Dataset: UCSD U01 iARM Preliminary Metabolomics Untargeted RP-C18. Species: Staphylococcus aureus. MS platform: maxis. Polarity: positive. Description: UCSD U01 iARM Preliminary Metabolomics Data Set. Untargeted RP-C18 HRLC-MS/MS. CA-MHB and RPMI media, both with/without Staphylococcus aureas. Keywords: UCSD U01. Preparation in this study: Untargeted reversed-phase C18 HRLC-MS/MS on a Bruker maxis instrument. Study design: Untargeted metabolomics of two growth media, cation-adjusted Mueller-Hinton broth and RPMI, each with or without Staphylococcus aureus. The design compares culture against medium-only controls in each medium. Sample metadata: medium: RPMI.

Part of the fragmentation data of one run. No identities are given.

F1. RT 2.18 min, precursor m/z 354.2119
195.113 100 | 196.115 21 | 155.124 16 | 304.170 15 | 260.053 15 | 305.171 14 | 143.077 12 | 148.017 12 | 156.896 11 | 265.214 11 | 252.015 10 | 322.180 10 | 162.102 10 | 167.148 10 | 154.943 10 | 183.999 10 | 92.050 10 | 255.050 9 | 136.928 9 | 209.131 9 | 129.120 9 | 332.850 9 | 132.098 9 | 135.955 9 | 289.218 9 | 310.215 9 | 312.077 9 | 151.980 9

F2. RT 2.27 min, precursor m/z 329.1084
123.079 100 | 110.072 47 | 191.132 32 | 253.106 26 | 221.137 26 | 137.083 25 | 204.113 25 | 177.113 18 | 122.074 18 | 149.097 18 | 176.027 16 | 219.941 15 | 254.113 15 | 281.111 15 | 160.083 14 | 223.108 14 | 222.155 13 | 235.123 13 | 146.055 13 | 189.161 13 | 300.186 13 | 170.078 12 | 177.039 12 | 192.079 12 | 273.083 12 | 312.172 12 | 125.076 12 | 148.051 12

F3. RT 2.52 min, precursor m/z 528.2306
203.102 100 | 322.136 46 | 413.190 45 | 441.182 36 | 183.156 26 | 414.190 25 | 199.070 23 | 459.196 22 | 204.107 20 | 460.229 17 | 209.053 15 | 258.099 15 | 449.395 14 | 115.085 14 | 191.041 14 | 292.959 13 | 138.089 13 | 246.176 13 | 212.143 13 | 379.086 12 | 190.116 12 | 302.135 12 | 264.945 12 | 106.939 12 | 244.128 12 | 325.080 12 | 381.146 12 | 227.110 12

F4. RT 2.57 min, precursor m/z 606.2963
244.128 100 | 245.132 18 | 251.135 13 | 603.307 13 | 299.165 13 | 448.549 11 | 136.074 11 | 227.101 11 | 243.139 11 | 246.070 11 | 396.110 11 | 214.102 11 | 172.124 10 | 230.119 10 | 289.082 10 | 354.937 10 | 410.336 10 | 442.996 10 | 131.100 9 | 310.884 9 | 569.034 9 | 120.079 9 | 186.073 9 | 147.077 9 | 432.209 9 | 493.163 9 | 407.196 9 | 215.063 9

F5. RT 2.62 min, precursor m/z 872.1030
644.009 100 | 251.080 35 | 645.012 18 | 252.082 6 | 135.007 5 | 203.055 5 | 598.663 5 | 110.072 4 | 253.076 4 | 450.171 4 | 521.174 4 | 587.919 4 | 718.631 4 | 587.630 4 | 130.917 4 | 253.054 4 | 151.973 4 | 624.247 4 | 217.100 4 | 599.038 4 | 204.045 4 | 450.930 4 | 457.204 4 | 603.161 4 | 719.991 4 | 807.375 4 | 320.124 4 | 465.200 4

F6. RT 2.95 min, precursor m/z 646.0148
644.009 100 | 622.027 11 | 485.036 10 | 579.212 10 | 422.052 10 | 229.112 9 | 360.845 9 | 261.156 9 | 195.140 9 | 500.054 9 | 469.239 9 | 302.162 8 | 388.899 8 | 288.120 8 | 577.979 8 | 254.108 8 | 399.409 8 | 410.941 8 | 229.142 8 | 422.204 8 | 329.865 7 | 357.022 7 | 607.255 7 | 197.122 7 | 208.071 7 | 252.122 7 | 309.963 7 | 558.026 7

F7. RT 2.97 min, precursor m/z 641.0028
602.022 100 | 110.074 24 | 292.137 24 | 622.021 24 | 357.830 23 | 205.080 23 | 285.088 23 | 309.148 22 | 283.047 22 | 203.047 22 | 250.914 22 | 299.002 21 | 306.041 21 | 526.893 21 | 497.993 20 | 474.378 20 | 136.067 20 | 231.084 20 | 198.775 19 | 421.133 19 | 471.166 19 | 498.091 19 | 538.230 18 | 448.371 18 | 468.740 18 | 503.063 18 | 194.081 17 | 368.891 17

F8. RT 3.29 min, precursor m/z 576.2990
314.169 100 | 235.117 76 | 217.122 75 | 428.212 69 | 331.160 62 | 266.125 56 | 363.176 49 | 226.117 43 | 101.074 41 | 429.213 32 | 315.173 32 | 245.125 30 | 120.081 28 | 234.106 26 | 314.131 26 | 363.673 24 | 183.150 24 | 236.121 23 | 110.074 21 | 500.246 20 | 246.126 20 | 218.130 19 | 155.094 19 | 345.167 19 | 419.708 19 | 376.180 18 | 229.153 18 | 216.098 18

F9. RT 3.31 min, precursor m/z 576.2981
217.119 100 | 314.171 74 | 428.210 72 | 110.072 51 | 331.160 47 | 363.176 45 | 120.081 43 | 266.126 38 | 235.116 34 | 155.090 25 | 195.114 24 | 226.119 23 | 198.124 22 | 217.081 21 | 259.129 20 | 234.107 18 | 167.081 18 | 236.123 18 | 364.177 17 | 101.073 16 | 429.219 15 | 545.317 15 | 312.197 15 | 218.134 14 | 315.151 14 | 229.158 14 | 126.056 13 | 180.109 13

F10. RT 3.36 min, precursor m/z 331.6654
221.103 100 | 249.098 83 | 306.118 40 | 110.072 35 | 176.082 19 | 219.132 13 | 130.048 12 | 223.080 12 | 149.061 12 | 142.122 11 | 250.099 11 | 215.135 9 | 222.108 8 | 231.089 8 | 204.076 8 | 226.078 7 | 148.047 7 | 166.061 7 | 249.946 7 | 278.127 7 | 183.116 6 | 216.962 6 | 307.122 6 | 173.126 6 | 135.083 6 | 120.075 6 | 101.068 6 | 181.098 6

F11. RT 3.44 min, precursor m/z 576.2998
217.120 100 | 314.170 60 | 428.212 44 | 110.072 43 | 266.123 32 | 363.175 30 | 226.118 28 | 235.119 27 | 120.081 22 | 331.160 21 | 155.092 19 | 195.111 19 | 218.125 17 | 259.133 15 | 500.234 15 | 573.315 15 | 429.215 14 | 249.097 13 | 245.126 12 | 315.164 12 | 419.716 11 | 114.055 11 | 167.117 11 | 391.170 10 | 545.323 9 | 474.208 9 | 207.127 9 | 252.146 9

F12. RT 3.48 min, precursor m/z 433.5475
217.119 100 | 110.072 73 | 349.161 58 | 221.102 50 | 363.178 41 | 285.098 39 | 332.651 36 | 278.142 35 | 310.140 34 | 101.072 33 | 257.103 30 | 391.171 29 | 183.150 29 | 235.120 28 | 314.168 27 | 102.076 27 | 284.115 24 | 165.073 23 | 294.113 22 | 345.165 22 | 324.134 22 | 413.162 22 | 166.062 22 | 136.081 21 | 258.107 21 | 296.157 21 | 336.185 21 | 388.676 20

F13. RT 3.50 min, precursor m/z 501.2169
197.127 100 | 259.090 67 | 102.057 55 | 130.050 54 | 148.059 44 | 84.047 44 | 241.081 40 | 213.088 34 | 198.128 30 | 86.100 28 | 195.072 21 | 147.078 19 | 110.070 18 | 354.159 17 | 244.123 17 | 203.103 16 | 225.123 16 | 273.070 15 | 185.063 15 | 183.154 15 | 260.091 14 | 346.175 14 | 177.070 14 | 300.154 14 | 247.153 14 | 139.086 13 | 151.121 12 | 167.117 12

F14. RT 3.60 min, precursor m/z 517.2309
229.153 100 | 182.043 83 | 197.093 47 | 101.025 38 | 289.083 28 | 183.049 27 | 453.228 20 | 147.118 18 | 410.187 18 | 217.117 18 | 271.073 17 | 228.029 17 | 211.147 16 | 164.038 16 | 154.049 15 | 322.144 14 | 357.214 14 | 239.137 14 | 203.102 14 | 246.038 13 | 281.044 13 | 231.165 12 | 228.105 11 | 375.195 11 | 454.236 11 | 162.050 11 | 173.125 11 | 155.085 11

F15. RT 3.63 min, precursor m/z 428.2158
269.105 100 | 110.072 99 | 235.118 52 | 266.125 50 | 217.118 45 | 363.176 43 | 380.171 42 | 296.157 41 | 166.061 37 | 397.164 36 | 302.145 36 | 155.092 35 | 324.653 33 | 101.071 27 | 259.135 26 | 181.094 24 | 84.047 24 | 199.106 23 | 183.148 23 | 252.079 23 | 241.109 21 | 270.110 21 | 191.079 20 | 391.168 19 | 148.087 16 | 207.124 15 | 213.121 14 | 237.120 13

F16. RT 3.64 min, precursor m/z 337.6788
143.118 100 | 136.075 84 | 233.128 83 | 130.049 70 | 147.076 66 | 244.128 65 | 110.072 32 | 227.099 25 | 245.130 25 | 84.047 25 | 109.064 23 | 165.101 23 | 188.071 22 | 112.089 20 | 222.149 20 | 336.108 20 | 234.131 18 | 261.124 18 | 151.094 18 | 100.075 16 | 155.999 16 | 125.088 15 | 267.101 14 | 171.080 14 | 261.156 14 | 103.054 14 | 187.110 14 | 162.109 14

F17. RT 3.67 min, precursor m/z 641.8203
314.170 100 | 217.117 96 | 363.175 53 | 235.117 36 | 380.172 28 | 269.104 28 | 325.148 24 | 397.166 23 | 602.017 23 | 101.070 21 | 110.073 20 | 266.118 20 | 211.140 20 | 380.672 20 | 207.125 18 | 244.126 18 | 155.088 18 | 573.315 16 | 315.168 16 | 191.080 14 | 276.108 14 | 183.152 13 | 296.148 13 | 245.134 13 | 256.173 13 | 241.118 12 | 339.204 12 | 561.189 12

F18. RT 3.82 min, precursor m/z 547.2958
215.139 100 | 261.122 55 | 350.169 49 | 463.253 43 | 249.123 33 | 221.129 33 | 493.265 32 | 230.139 29 | 475.252 24 | 511.271 23 | 250.124 21 | 279.132 21 | 233.126 19 | 351.171 18 | 272.158 17 | 315.150 16 | 380.183 15 | 297.146 13 | 205.134 13 | 269.150 13 | 194.119 12 | 248.146 12 | 205.097 11 | 155.083 11 | 159.092 11 | 181.097 10 | 241.151 10 | 169.132 10

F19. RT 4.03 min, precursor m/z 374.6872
244.165 100 | 167.081 88 | 185.092 51 | 147.113 39 | 217.133 36 | 130.086 32 | 129.103 21 | 211.143 19 | 226.154 18 | 245.129 18 | 122.060 17 | 245.168 14 | 104.053 14 | 233.094 14 | 140.072 13 | 120.082 13 | 168.084 12 | 84.082 9 | 218.134 9 | 216.086 7 | 168.067 6 | 197.131 6 | 186.094 6 | 209.129 5 | 102.055 5 | 227.150 4 | 116.071 4 | 139.088 4

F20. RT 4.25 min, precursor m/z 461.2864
263.138 100 | 229.154 70 | 360.192 62 | 264.141 37 | 361.194 30 | 223.154 28 | 110.072 25 | 157.097 23 | 169.134 22 | 230.159 19 | 183.149 17 | 205.100 15 | 197.127 15 | 126.054 14 | 178.134 12 | 155.082 11 | 195.113 9 | 265.141 9 | 173.128 9 | 98.062 8 | 136.076 7 | 211.144 6 | 138.066 6 | 251.152 6 | 198.129 6 | 112.076 6 | 167.117 6 | 217.136 5

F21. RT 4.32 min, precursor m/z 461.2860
263.139 100 | 360.189 57 | 169.132 32 | 264.141 22 | 197.129 16 | 348.187 16 | 361.193 15 | 251.134 12 | 195.113 8 | 98.061 8 | 157.098 8 | 183.147 7 | 110.072 7 | 248.130 7 | 265.144 7 | 269.082 7 | 459.253 7 | 229.159 6 | 349.192 6 | 362.195 6 | 235.106 6 | 201.120 6 | 138.053 5 | 241.081 5 | 268.130 5 | 188.118 5 | 263.193 5 | 169.097 5

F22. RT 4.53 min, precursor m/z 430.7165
217.132 100 | 359.201 91 | 230.112 45 | 120.080 42 | 155.082 38 | 154.159 33 | 337.222 32 | 360.205 31 | 234.125 25 | 245.125 23 | 183.148 21 | 167.082 20 | 213.081 19 | 399.195 19 | 405.209 19 | 373.217 17 | 147.116 16 | 226.154 16 | 218.136 15 | 215.142 15 | 263.139 14 | 138.125 14 | 211.143 14 | 278.110 14 | 391.224 14 | 252.139 14 | 104.052 13 | 283.204 13

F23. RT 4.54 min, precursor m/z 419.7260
155.082 100 | 217.133 79 | 230.112 73 | 183.149 58 | 213.086 46 | 245.128 37 | 337.222 28 | 127.087 23 | 252.133 22 | 240.171 20 | 120.081 17 | 399.199 15 | 185.093 14 | 218.137 12 | 156.084 12 | 133.060 10 | 211.145 9 | 184.151 9 | 224.136 9 | 365.217 9 | 110.071 9 | 302.152 9 | 285.190 9 | 400.191 9 | 213.115 8 | 86.097 8 | 214.087 8 | 138.127 7

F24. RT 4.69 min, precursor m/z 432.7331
243.148 100 | 146.096 73 | 230.113 65 | 425.217 51 | 271.142 48 | 213.085 30 | 244.151 27 | 96.081 26 | 120.080 21 | 155.083 18 | 272.147 16 | 183.151 16 | 426.221 16 | 86.098 14 | 217.132 13 | 328.165 11 | 133.061 11 | 147.101 11 | 251.146 10 | 226.113 10 | 169.135 10 | 184.152 10 | 359.206 10 | 127.087 9 | 273.153 9 | 339.200 9 | 156.091 9 | 269.162 8

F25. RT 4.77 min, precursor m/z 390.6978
382.172 100 | 285.119 86 | 227.101 70 | 243.140 61 | 267.095 58 | 229.119 55 | 245.127 54 | 116.071 51 | 225.099 49 | 344.183 48 | 215.140 46 | 217.132 46 | 136.074 44 | 338.179 43 | 146.064 41 | 320.135 38 | 149.029 38 | 147.099 37 | 199.123 35 | 110.073 35 | 212.073 34 | 123.084 33 | 169.097 33 | 279.142 33 | 293.134 32 | 341.170 31 | 143.120 30 | 199.107 29

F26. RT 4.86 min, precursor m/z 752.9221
215.139 100 | 340.160 41 | 453.244 28 | 226.118 26 | 638.350 20 | 653.360 17 | 316.185 13 | 425.248 12 | 216.140 11 | 537.300 10 | 173.129 9 | 635.350 9 | 308.195 9 | 522.265 8 | 454.245 8 | 409.243 7 | 341.164 7 | 230.112 7 | 639.353 7 | 636.341 7 | 540.278 7 | 654.362 7 | 620.339 6 | 198.122 6 | 357.187 6 | 211.142 6 | 101.073 5 | 391.232 5

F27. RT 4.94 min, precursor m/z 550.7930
230.113 100 | 337.222 42 | 136.076 37 | 155.082 35 | 183.149 32 | 217.133 28 | 213.087 23 | 365.218 21 | 235.144 18 | 245.127 18 | 252.133 17 | 231.116 13 | 263.138 11 | 399.201 10 | 133.061 10 | 240.169 8 | 338.225 7 | 120.081 5 | 211.144 4 | 366.219 4 | 127.087 4 | 360.191 4 | 137.079 4 | 484.290 4 | 184.153 4 | 236.147 4 | 156.084 3 | 218.136 3

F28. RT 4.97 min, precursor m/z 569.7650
136.075 100 | 441.212 87 | 525.762 74 | 525.258 68 | 229.154 62 | 230.113 62 | 441.716 49 | 326.206 45 | 226.119 42 | 561.248 31 | 245.127 31 | 339.200 29 | 340.161 29 | 183.150 28 | 526.259 27 | 376.222 27 | 468.244 27 | 215.139 26 | 394.698 25 | 394.194 22 | 569.764 22 | 442.216 22 | 181.134 22 | 561.755 21 | 503.734 20 | 197.130 20 | 230.160 20 | 227.118 20

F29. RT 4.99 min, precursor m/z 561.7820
136.076 100 | 217.132 72 | 235.144 51 | 263.136 49 | 120.079 27 | 183.149 25 | 360.191 23 | 361.196 23 | 264.139 23 | 245.128 22 | 230.113 20 | 218.137 20 | 155.081 19 | 246.129 18 | 116.069 16 | 215.137 16 | 244.130 16 | 519.258 16 | 271.107 16 | 229.157 16 | 365.209 16 | 337.223 15 | 213.087 15 | 362.194 13 | 252.135 13 | 126.055 13 | 189.119 12 | 114.100 12

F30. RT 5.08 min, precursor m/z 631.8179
230.113 100 | 337.222 27 | 183.149 18 | 213.087 17 | 365.217 16 | 217.133 15 | 245.129 15 | 155.081 15 | 231.114 13 | 277.153 11 | 361.173 10 | 399.200 9 | 305.150 9 | 252.134 9 | 133.062 8 | 136.077 7 | 240.171 6 | 609.338 6 | 338.224 6 | 343.164 5 | 213.123 5 | 402.201 5 | 259.143 4 | 246.129 3 | 366.219 3 | 582.350 3 | 594.322 3 | 114.093 3

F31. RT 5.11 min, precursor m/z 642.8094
344.182 100 | 342.179 51 | 229.155 49 | 277.154 48 | 227.103 48 | 229.117 44 | 199.107 43 | 455.263 42 | 183.149 42 | 217.133 38 | 583.324 36 | 326.209 32 | 584.315 31 | 245.118 28 | 230.115 27 | 150.093 26 | 291.219 25 | 216.122 24 | 327.206 24 | 178.086 24 | 215.137 23 | 319.208 23 | 213.088 22 | 399.204 22 | 235.142 21 | 178.131 21 | 198.120 20 | 326.167 20

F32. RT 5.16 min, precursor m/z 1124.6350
926.499 100 | 1124.635 82 | 781.459 49 | 927.501 48 | 583.323 37 | 782.463 23 | 455.263 15 | 344.180 14 | 928.502 14 | 584.325 13 | 472.238 12 | 342.180 11 | 653.401 8 | 783.464 5 | 827.429 5 | 585.325 5 | 472.290 4 | 454.228 4 | 682.390 4 | 555.328 4 | 456.266 4 | 199.144 3 | 654.402 3 | 343.183 3 | 427.268 3 | 753.464 3 | 909.471 3 | 229.117 3

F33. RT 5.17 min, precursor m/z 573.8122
474.743 100 | 171.149 88 | 199.144 48 | 475.244 44 | 426.216 31 | 245.127 26 | 426.715 24 | 217.133 24 | 199.107 23 | 455.264 21 | 344.182 20 | 120.082 20 | 227.102 19 | 342.179 18 | 475.745 14 | 229.118 14 | 172.152 13 | 425.208 12 | 366.163 12 | 126.056 11 | 167.117 11 | 472.289 10 | 456.268 10 | 195.111 9 | 508.239 9 | 427.270 8 | 555.324 8 | 486.268 8

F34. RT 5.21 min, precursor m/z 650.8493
230.113 100 | 183.148 57 | 201.123 53 | 337.222 39 | 173.128 35 | 229.154 22 | 365.218 20 | 338.226 19 | 155.082 18 | 231.116 18 | 213.087 16 | 211.142 15 | 300.192 14 | 184.153 14 | 244.128 13 | 136.077 13 | 252.134 12 | 174.131 12 | 167.082 12 | 609.331 11 | 245.129 11 | 324.225 10 | 217.133 10 | 147.077 10 | 366.214 9 | 622.028 9 | 422.280 9 | 253.133 9

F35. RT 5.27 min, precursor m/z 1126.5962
926.495 100 | 1124.638 80 | 594.322 80 | 781.460 77 | 927.500 60 | 583.323 50 | 344.179 31 | 365.212 29 | 782.461 24 | 337.224 22 | 595.326 22 | 245.128 21 | 609.335 21 | 838.437 20 | 928.503 19 | 929.508 19 | 584.322 18 | 555.326 18 | 289.153 17 | 472.236 16 | 261.161 15 | 366.215 15 | 610.342 14 | 682.397 14 | 456.262 14 | 455.264 13 | 653.393 13 | 898.479 13

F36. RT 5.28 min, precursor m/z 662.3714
245.113 100 | 397.242 24 | 583.318 24 | 496.314 23 | 298.174 21 | 197.128 16 | 455.263 16 | 246.115 15 | 296.197 13 | 342.178 12 | 472.289 12 | 593.359 12 | 227.101 11 | 169.133 11 | 209.092 11 | 181.099 10 | 584.322 10 | 297.681 9 | 497.318 9 | 217.133 9 | 101.071 9 | 199.108 8 | 230.112 8 | 355.160 7 | 215.137 7 | 555.331 7 | 486.266 6 | 398.251 6

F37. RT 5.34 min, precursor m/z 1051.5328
383.228 100 | 229.154 36 | 384.231 34 | 627.348 31 | 827.427 18 | 583.323 16 | 628.349 15 | 361.172 11 | 486.221 11 | 807.470 10 | 389.171 10 | 889.486 10 | 287.139 9 | 245.126 9 | 931.486 8 | 371.158 8 | 584.316 7 | 627.421 6 | 399.202 6 | 287.175 6 | 278.155 6 | 385.231 6 | 455.275 5 | 997.507 5 | 629.351 5 | 615.280 5 | 183.148 5 | 230.155 5

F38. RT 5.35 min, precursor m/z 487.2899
245.162 100 | 215.137 73 | 188.143 69 | 132.081 52 | 273.158 41 | 110.072 37 | 226.116 35 | 374.210 32 | 229.135 31 | 120.080 23 | 197.130 23 | 246.170 22 | 217.165 21 | 105.071 21 | 375.206 19 | 263.134 19 | 245.129 19 | 272.164 18 | 211.144 18 | 484.226 16 | 98.095 15 | 243.157 15 | 233.166 14 | 171.116 14 | 101.076 13 | 216.145 13 | 344.168 13 | 292.173 13

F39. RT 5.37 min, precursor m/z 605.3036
425.210 100 | 213.159 77 | 114.092 54 | 198.113 47 | 425.711 40 | 171.151 32 | 234.133 32 | 216.123 23 | 508.240 22 | 376.680 21 | 229.153 20 | 241.154 20 | 245.116 20 | 297.180 19 | 183.149 17 | 217.131 16 | 150.090 15 | 235.140 15 | 185.166 15 | 455.264 15 | 334.197 13 | 563.278 13 | 214.161 12 | 279.173 12 | 230.111 12 | 377.182 12 | 395.154 11 | 299.188 11

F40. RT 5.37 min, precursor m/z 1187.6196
827.428 100 | 583.322 84 | 828.431 44 | 584.325 30 | 455.263 29 | 907.490 22 | 342.181 16 | 373.168 14 | 829.436 14 | 1151.597 10 | 781.459 10 | 555.328 10 | 666.349 10 | 1025.565 10 | 245.112 9 | 908.495 9 | 456.265 9 | 1187.622 9 | 779.433 9 | 472.294 8 | 1026.564 8 | 355.162 8 | 667.352 7 | 780.435 7 | 1152.597 7 | 325.173 7 | 422.228 7 | 823.469 6

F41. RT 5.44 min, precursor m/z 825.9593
344.180 100 | 583.323 53 | 227.102 52 | 296.197 44 | 199.105 42 | 197.127 35 | 725.420 34 | 269.150 32 | 230.113 31 | 626.346 29 | 584.323 26 | 345.185 24 | 726.416 22 | 244.128 22 | 229.117 21 | 382.231 21 | 707.405 20 | 455.262 20 | 169.132 19 | 397.247 19 | 331.160 17 | 708.405 16 | 342.178 15 | 120.080 15 | 555.329 13 | 486.272 13 | 395.266 12 | 212.100 11

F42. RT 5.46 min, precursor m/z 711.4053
344.180 100 | 227.102 55 | 397.243 54 | 199.108 46 | 583.325 46 | 229.119 39 | 496.310 36 | 345.182 28 | 455.264 22 | 369.247 19 | 298.175 18 | 584.329 16 | 398.245 16 | 456.262 16 | 197.128 16 | 342.178 15 | 247.129 13 | 358.208 13 | 299.179 12 | 454.226 12 | 169.135 12 | 472.284 11 | 555.330 11 | 183.113 11 | 593.366 11 | 181.096 11 | 427.265 10 | 228.106 10

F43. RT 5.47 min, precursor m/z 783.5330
298.211 100 | 411.295 89 | 185.128 46 | 524.377 45 | 623.445 41 | 510.363 25 | 227.176 25 | 383.301 23 | 397.278 21 | 299.216 20 | 694.487 19 | 284.194 19 | 412.297 19 | 525.380 16 | 496.385 15 | 366.271 14 | 624.452 14 | 253.189 14 | 199.181 13 | 340.257 13 | 213.159 13 | 511.364 12 | 581.400 11 | 479.360 10 | 157.133 10 | 595.417 9 | 595.451 8 | 86.098 7

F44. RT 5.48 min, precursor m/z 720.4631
244.128 100 | 281.221 76 | 253.226 38 | 440.248 24 | 477.342 22 | 378.273 20 | 169.133 17 | 140.143 16 | 147.076 12 | 282.224 12 | 197.128 11 | 245.130 10 | 254.230 9 | 478.344 8 | 397.239 6 | 344.179 6 | 379.275 6 | 199.107 5 | 298.172 5 | 227.102 5 | 154.159 5 | 496.315 4 | 720.462 4 | 449.346 4 | 441.254 4 | 229.152 4 | 450.348 4 | 171.113 3

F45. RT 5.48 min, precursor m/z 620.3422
540.005 100 | 558.015 47 | 477.988 41 | 475.992 30 | 393.970 28 | 455.989 26 | 413.976 22 | 331.953 14 | 415.971 14 | 541.006 12 | 230.112 12 | 351.959 12 | 289.941 10 | 395.964 9 | 125.991 9 | 353.956 8 | 311.950 7 | 352.948 7 | 290.927 7 | 211.179 7 | 183.149 7 | 344.179 7 | 329.955 7 | 269.934 6 | 457.982 6 | 227.105 6 | 391.973 6 | 494.000 6

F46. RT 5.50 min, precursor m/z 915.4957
383.228 100 | 289.154 45 | 627.349 31 | 229.154 30 | 384.231 24 | 261.159 22 | 628.352 15 | 286.175 13 | 386.206 12 | 915.496 12 | 533.273 11 | 217.133 10 | 290.157 9 | 245.127 8 | 399.201 7 | 162.091 6 | 155.082 5 | 230.157 5 | 530.294 5 | 534.275 4 | 387.208 4 | 365.216 4 | 687.346 4 | 287.180 3 | 262.160 3 | 337.222 3 | 629.354 3 | 505.278 2

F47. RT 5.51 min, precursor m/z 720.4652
244.130 100 | 281.222 100 | 253.228 57 | 245.116 43 | 378.273 23 | 195.114 21 | 197.126 21 | 440.251 21 | 169.133 20 | 254.234 19 | 477.340 18 | 583.323 17 | 441.252 17 | 229.155 16 | 286.180 16 | 449.339 15 | 282.225 15 | 365.221 15 | 341.179 15 | 437.249 14 | 235.143 14 | 147.079 14 | 215.134 13 | 140.143 13 | 344.170 13 | 342.179 13 | 326.216 13 | 486.268 12

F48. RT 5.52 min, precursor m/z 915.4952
383.228 100 | 289.154 42 | 229.155 38 | 627.350 32 | 261.158 27 | 384.230 27 | 217.133 14 | 386.205 11 | 286.176 11 | 245.129 10 | 290.156 10 | 399.200 10 | 628.354 10 | 533.275 9 | 915.495 8 | 162.092 6 | 687.347 6 | 387.209 5 | 155.082 5 | 252.133 5 | 230.156 5 | 365.216 5 | 530.300 5 | 385.229 4 | 270.140 4 | 505.277 4 | 342.180 4 | 816.431 4

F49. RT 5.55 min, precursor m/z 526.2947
245.113 100 | 197.164 45 | 342.179 40 | 120.081 31 | 455.263 31 | 225.159 23 | 255.112 23 | 217.133 22 | 195.114 19 | 427.266 19 | 246.117 18 | 126.054 16 | 98.098 15 | 167.119 14 | 358.212 11 | 456.266 10 | 227.114 10 | 472.289 9 | 226.163 8 | 169.168 8 | 314.185 8 | 261.154 8 | 121.083 8 | 198.169 8 | 229.153 8 | 419.261 7 | 359.209 7 | 209.092 7

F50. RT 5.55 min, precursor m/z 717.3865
245.113 100 | 381.212 33 | 409.207 31 | 169.133 28 | 310.136 28 | 583.322 24 | 455.264 24 | 508.279 20 | 342.183 16 | 584.326 16 | 195.112 14 | 268.198 12 | 246.115 12 | 209.094 12 | 253.227 12 | 509.276 11 | 197.129 10 | 244.129 10 | 355.161 9 | 480.277 9 | 682.393 9 | 217.132 9 | 292.131 9 | 311.140 9 | 296.204 8 | 148.057 8 | 410.211 8 | 456.265 8

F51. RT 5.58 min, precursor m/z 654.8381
114.092 100 | 213.159 93 | 474.742 87 | 241.153 51 | 234.133 51 | 475.245 48 | 475.744 46 | 227.105 43 | 297.179 43 | 198.113 43 | 426.215 42 | 455.263 33 | 216.122 32 | 120.081 31 | 426.711 29 | 342.181 25 | 345.182 23 | 584.323 23 | 344.180 22 | 199.108 20 | 472.291 19 | 583.325 19 | 185.169 18 | 249.160 18 | 279.172 18 | 195.112 17 | 366.163 17 | 308.195 17
